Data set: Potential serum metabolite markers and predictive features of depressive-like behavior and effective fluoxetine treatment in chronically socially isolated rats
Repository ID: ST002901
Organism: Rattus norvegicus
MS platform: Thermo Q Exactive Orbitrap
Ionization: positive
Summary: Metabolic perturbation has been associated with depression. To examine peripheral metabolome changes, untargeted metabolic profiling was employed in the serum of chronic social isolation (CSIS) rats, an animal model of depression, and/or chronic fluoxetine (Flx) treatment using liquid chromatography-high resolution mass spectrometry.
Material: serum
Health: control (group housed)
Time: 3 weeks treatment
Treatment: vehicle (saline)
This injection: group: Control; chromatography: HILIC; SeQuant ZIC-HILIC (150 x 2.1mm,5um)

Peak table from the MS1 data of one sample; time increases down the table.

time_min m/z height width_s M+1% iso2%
12.85 191.066 1.1e5 10 - -
12.85 286.139 9.2e4 13 - -
12.85 288.054 5.9e4 17 - -
12.85 236.040 3.1e4 13 - -
12.90 130.159 5.5e5 30 - -
12.90 60.056 4.8e5 40 - -
12.90 834.887 2.4e5 20 78 -
12.90 401.173 2.0e5 13 - -
12.90 342.336 4.4e4 69 - -
12.90 310.056 4.1e4 30 - -
12.90 295.113 3.0e4 20 - -
12.96 123.085 1.3e6 96 - -
12.96 270.100 4.3e5 10 - -
12.96 89.068 1.4e5 10 - -
12.96 138.055 6.7e4 63 - -
12.96 320.163 4.5e4 17 - -
12.96 250.091 4.3e4 26 - -
12.96 99.055 3.9e4 394 - -
12.96 243.078 2.5e4 57 - -
12.96 224.065 1.9e4 116 - -
12.96 105.953 1.9e4 80 - -
13.02 144.982 1.1e6 113 - -
13.02 305.145 9.0e5 13 10 -
13.02 298.100 8.7e5 10 10 -
13.02 146.980 4.9e5 175 - -
13.02 216.063 3.8e5 13 - -
13.02 320.082 2.5e5 13 - -
13.02 266.159 1.9e5 13 - -
13.02 342.064 1.4e5 13 - -
13.02 180.086 1.3e5 20 - -
13.02 327.127 1.2e5 10 - -
13.02 522.201 1.2e5 20 - -
13.02 425.211 8.7e4 10 - -
13.02 268.102 8.3e4 27 - -
13.02 259.091 5.1e4 17 - -
13.02 168.065 4.2e4 23 - -
13.02 239.096 3.7e4 90 - -
13.02 86.023 2.7e4 229 - -
13.02 202.107 2.7e4 143 - -
13.02 780.549 2.5e4 13 - -
13.02 154.058 2.2e4 17 - -
13.02 115.054 2.0e4 43 - -
13.07 235.092 6.6e5 13 9 -
13.07 138.995 5.3e5 30 - -
13.07 110.020 2.6e5 13 - -
13.07 180.021 2.0e5 26 - -
13.07 196.016 1.6e5 13 - -
13.07 180.989 1.4e5 23 - -
13.07 141.958 1.1e5 26 - -
13.07 169.977 9.5e4 13 - -
13.07 157.006 8.9e4 13 - -
13.07 141.983 8.3e4 23 - -
13.07 153.011 6.8e4 30 - -
13.07 137.987 5.6e4 30 - -
13.07 128.951 5.4e4 13 - -
13.07 220.081 4.9e4 33 - -
13.07 155.974 4.9e4 13 - -
13.07 198.004 4.1e4 33 - -
13.07 152.995 3.6e4 36 - -
13.07 103.955 3.6e4 142 - -
13.07 137.000 3.5e4 37 - -
13.07 97.968 3.5e4 40 - -
13.07 196.004 3.3e4 23 - -
13.07 259.176 2.9e4 13 - -
13.07 240.134 2.7e4 20 - -
13.07 155.993 2.3e4 20 - -
13.07 147.112 1.9e4 27 - -
13.07 201.991 1.9e4 60 - -
13.13 218.113 9.9e4 13 - -
13.13 347.207 4.4e4 13 - -
13.13 279.056 4.1e4 17 - -
13.13 75.056 1.9e4 60 - -
13.18 335.073 2.3e5 17 - -
13.18 138.102 1.0e5 27 - -
13.18 140.010 2.4e4 23 - -
13.24 295.095 1.6e5 13 - -
13.24 243.095 5.3e4 17 - -
13.24 647.816 4.4e4 13 - -
13.24 354.931 3.2e4 70 - -
13.29 158.964 8.9e4 70 - -
13.29 171.112 7.1e4 17 - -
13.29 216.922 3.4e4 166 - -
13.29 360.137 2.1e4 17 - -
13.35 169.097 5.2e5 27 10 -
13.35 184.144 4.7e5 13 - -
13.35 277.046 4.3e5 10 - -
13.35 152.070 4.1e5 30 8 -
13.35 134.060 8.4e4 30 - -
13.35 338.155 8.2e4 27 - -
13.35 352.186 5.9e4 13 - -
13.35 282.118 2.9e4 20 - -
13.35 95.056 1.9e4 37 - -
13.40 120.065 3.7e5 63 - -
13.40 76.039 2.7e5 93 - -
13.40 224.112 2.3e5 24 9 -
13.40 241.048 2.1e5 10 - -
13.40 206.102 1.1e5 24 - -
13.40 126.022 9.6e4 14 - -
13.40 151.086 5.1e4 37 - -
13.40 188.091 3.5e4 103 - -
13.40 117.102 2.0e4 37 - -
13.46 238.154 5.1e5 14 - -
13.46 141.113 4.2e5 93 - -
13.46 698.339 3.6e5 14 73 -
13.46 246.094 2.2e5 30 9 -
13.46 288.191 2.1e5 20 - -
13.46 243.144 1.6e5 17 - -
13.46 668.334 1.6e5 17 55 -
13.46 262.103 1.4e5 14 - -
13.46 254.149 4.0e4 17 - -
13.46 83.040 4.0e4 53 - -
13.46 211.018 2.4e4 44 - -
13.46 241.029 2.3e4 57 - -
13.46 160.075 2.2e4 83 - -
13.46 71.013 2.0e4 80 - -
13.52 582.292 1.3e6 20 59 -
13.52 227.138 2.8e5 14 - -
13.52 266.159 2.8e5 14 - -
13.52 415.721 4.4e4 14 - -
13.52 270.977 4.1e4 47 - -
13.52 810.597 3.8e4 156 - -
13.52 64.698 3.6e4 14 - -
13.52 780.549 3.0e4 17 - -
13.52 808.580 2.9e4 67 - -
13.57 105.042 1.3e6 23 - -
13.57 90.091 5.6e5 106 - -
13.57 88.039 3.6e5 60 - -
13.57 335.073 2.3e5 20 - -
13.57 124.089 1.3e5 33 - -
13.57 317.062 1.1e5 10 - -
13.57 357.055 9.6e4 30 - -
13.57 643.806 8.8e4 13 47 -
13.57 250.177 4.9e4 63 - -
13.57 238.086 4.8e4 47 - -
13.57 393.296 4.4e4 34 - -
13.57 100.072 2.5e4 83 - -
13.57 219.097 2.4e4 37 - -
13.57 413.265 2.3e4 27 - -
13.57 134.081 2.2e4 57 - -
13.57 406.328 2.1e4 54 - -
13.57 566.320 2.0e4 13 - -
13.57 138.066 1.9e4 57 - -
13.57 382.271 1.9e4 40 - -
13.63 474.255 1.1e5 13 49 -
13.63 80.948 4.4e4 50 - -
13.63 107.967 3.2e4 57 - -
13.63 325.160 2.4e4 13 - -
13.68 777.374 1.2e6 13 84 -
13.68 788.365 1.2e5 10 62 -
13.68 213.134 9.0e4 13 - -
13.68 305.124 2.6e4 17 - -
13.74 260.052 9.5e4 13 - -
13.74 227.175 4.2e4 30 - -
13.80 60.056 4.2e5 23 - -
13.80 224.011 3.4e5 30 - -
13.80 110.020 2.7e5 13 - -
13.80 182.092 2.5e5 13 - -
13.80 183.988 9.3e4 13 - -
13.80 81.043 5.1e4 47 - -
13.80 195.005 4.2e4 57 - -
13.85 275.134 1.9e5 13 - -
13.85 210.112 2.2e4 86 - -
13.91 84.057 6.9e5 64 6 -
13.91 187.144 2.5e5 13 - -
13.91 60.045 2.2e5 17 - -
13.91 83.052 9.5e4 40 - -
13.91 98.983 6.2e4 17 - -
13.91 96.057 3.0e4 116 - -
13.91 238.027 2.7e4 73 - -
13.96 184.073 1.2e6 13 6 -
13.96 296.065 9.8e5 13 9 9
13.96 221.018 6.5e5 17 - -
13.96 259.107 4.0e5 13 - -
13.96 124.999 3.7e5 17 - -
13.96 348.078 3.5e5 17 12 -
13.96 605.181 3.4e5 13 16 -
13.96 64.526 3.4e5 13 - -
13.96 67.042 2.6e5 50 - -
13.96 408.642 1.4e5 13 - -
13.96 140.010 1.3e5 13 - -
13.96 166.026 1.2e5 13 - -
13.96 358.112 1.2e5 13 - -
13.96 142.122 1.2e5 20 - -
13.96 317.158 1.1e5 17 - -
13.96 358.034 8.4e4 17 - -
13.96 284.106 7.1e4 13 - -
13.96 443.587 6.7e4 17 - -
13.96 392.104 6.7e4 17 - -
13.96 141.102 6.3e4 40 - -
13.96 70.022 6.2e4 17 - -
13.96 416.065 5.8e4 20 - -
13.96 153.066 4.9e4 87 - -
13.96 622.170 4.7e4 13 - -
13.96 352.320 3.9e4 116 - -
13.96 595.151 3.7e4 17 - -
13.96 294.227 3.4e4 222 - -
13.96 77.091 3.0e4 169 - -
13.96 128.082 2.9e4 172 - -
13.96 180.102 2.8e4 120 - -
13.96 71.070 2.7e4 23 - -
